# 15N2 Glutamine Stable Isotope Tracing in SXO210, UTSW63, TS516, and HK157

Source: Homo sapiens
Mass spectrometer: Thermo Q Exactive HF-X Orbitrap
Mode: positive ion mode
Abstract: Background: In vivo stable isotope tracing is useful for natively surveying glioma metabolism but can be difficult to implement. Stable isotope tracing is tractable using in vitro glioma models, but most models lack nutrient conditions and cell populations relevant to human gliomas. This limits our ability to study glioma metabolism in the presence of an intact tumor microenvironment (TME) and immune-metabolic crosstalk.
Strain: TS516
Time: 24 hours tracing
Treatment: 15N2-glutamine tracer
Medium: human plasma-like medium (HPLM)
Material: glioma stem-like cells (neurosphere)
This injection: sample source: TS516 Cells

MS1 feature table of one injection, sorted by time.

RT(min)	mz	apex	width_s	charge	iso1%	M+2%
8.62	250.008	4.5e4	7	-	-	-
8.62	261.155	4.4e4	16	-	-	-
8.62	499.056	3.7e4	6	-	-	-
8.62	323.976	3.6e4	9	-	-	-
8.62	300.058	3.4e4	12	-	-	-
8.64	364.993	2.2e5	7	-	-	-
8.64	207.971	2.0e5	10	-	-	-
8.64	348.990	1.7e5	9	-	-	-
8.64	301.042	1.6e5	10	-	-	-
8.64	364.964	1.6e5	8	-	-	-
8.64	220.003	1.5e5	13	-	-	-
8.64	142.030	1.0e5	8	-	-	-
8.64	386.975	8.4e4	7	-	-	-
8.64	488.000	8.3e4	6	-	-	-
8.64	446.984	7.5e4	6	-	-	-
8.64	345.958	6.2e4	12	-	-	-
8.64	380.937	5.4e4	8	-	-	-
8.64	380.967	5.2e4	7	-	-	-
8.64	124.937	4.9e4	13	-	-	-
8.64	484.939	4.8e4	7	-	-	-
8.64	402.948	4.6e4	7	-	-	-
8.64	730.234	4.5e4	17	-	-	-
8.64	142.035	4.4e4	7	-	-	-
8.64	361.932	3.4e4	8	-	-	-
8.64	527.964	2.8e4	5	-	-	-
8.66	299.120	1.8e5	8	-	-	-
8.66	315.093	1.4e5	9	-	-	-
8.66	241.985	1.3e5	14	-	-	-
8.66	468.966	9.2e4	7	-	-	-
8.66	259.128	6.9e4	7	-	-	-
8.66	257.959	6.8e4	10	-	-	-
8.66	279.940	6.7e4	12	-	-	-
8.66	141.994	6.4e4	9	-	-	-
8.66	363.968	5.9e4	10	-	-	-
8.66	468.027	5.8e4	6	-	-	-
8.66	319.160	5.2e4	7	-	-	-
8.66	509.982	4.8e4	5	-	-	-
8.66	203.962	4.7e4	8	-	-	-
8.66	264.089	3.9e4	15	-	-	-
8.66	303.176	3.8e4	13	-	-	-
8.68	509.009	4.0e4	9	-	-	-
8.68	255.064	3.6e4	8	-	-	-
8.68	329.192	3.4e4	9	-	-	-
8.68	321.102	3.3e4	7	-	-	-
8.70	239.069	2.8e5	10	-	-	-
8.70	339.948	6.3e4	9	-	-	-
8.70	452.015	4.5e4	8	-	-	-
8.70	312.177	3.8e4	9	-	-	-
8.70	324.044	3.7e4	8	-	-	-
8.70	93.044	2.6e4	21	-	-	-
8.72	346.008	3.3e5	12	-	-	-
8.72	298.095	2.6e5	20	-	-	-
8.72	384.113	1.5e5	9	1	18	-
8.72	352.056	1.4e5	12	-	-	-
8.72	261.051	8.4e4	9	-	-	-
8.72	302.019	7.6e4	8	-	-	-
8.72	367.990	6.0e4	9	-	-	-
8.72	430.034	5.6e4	5	-	-	-
8.72	599.092	5.5e4	8	-	-	-
8.72	487.026	5.2e4	9	-	-	-
8.72	421.172	4.8e4	30	-	-	-
8.72	218.124	4.7e4	10	-	-	-
8.72	438.099	4.4e4	5	-	-	-
8.72	99.785	2.8e4	8	-	-	-
8.72	351.060	2.6e4	8	-	-	-
8.74	244.078	3.6e5	6	-	-	-
8.74	383.114	2.3e5	6	-	-	-
8.74	458.073	2.2e5	12	-	-	-
8.74	277.024	1.8e5	9	-	-	-
8.74	347.049	1.2e5	9	-	-	-
8.74	348.043	1.0e5	9	-	-	-
8.74	518.011	7.7e4	9	-	-	-
8.74	275.170	6.9e4	10	-	-	-
8.74	403.012	6.9e4	7	-	-	-
8.74	290.145	5.0e4	5	-	-	-
8.74	322.999	5.0e4	9	-	-	-
8.74	125.000	4.2e4	20	-	-	-
8.74	252.072	4.2e4	6	-	-	-
8.74	422.125	4.1e4	9	-	-	-
8.74	284.052	4.0e4	9	-	-	-
8.74	383.964	3.5e4	8	-	-	-
8.74	467.988	3.1e4	6	-	-	-
8.74	389.972	2.7e4	7	-	-	-
8.76	248.035	2.0e5	17	-	-	-
8.76	407.074	1.9e5	6	-	-	-
8.76	306.057	1.8e5	9	-	-	-
8.76	290.083	1.6e5	8	-	-	-
8.76	247.014	1.5e5	8	-	-	-
8.76	391.100	1.4e5	6	-	-	-
8.76	314.074	1.3e5	8	-	-	-
8.76	79.989	1.3e5	13	-	-	-
8.76	258.108	1.1e5	8	-	-	-
8.76	438.704	1.0e5	5	-	-	-
8.76	502.037	7.7e4	9	-	-	-
8.76	307.025	6.9e4	9	-	-	-
8.76	541.081	6.7e4	7	-	-	-
8.76	198.097	6.3e4	9	-	-	-
8.76	876.402	5.9e4	7	-	-	-
8.76	105.042	5.9e4	25	-	-	-
8.76	305.053	5.1e4	6	-	-	-
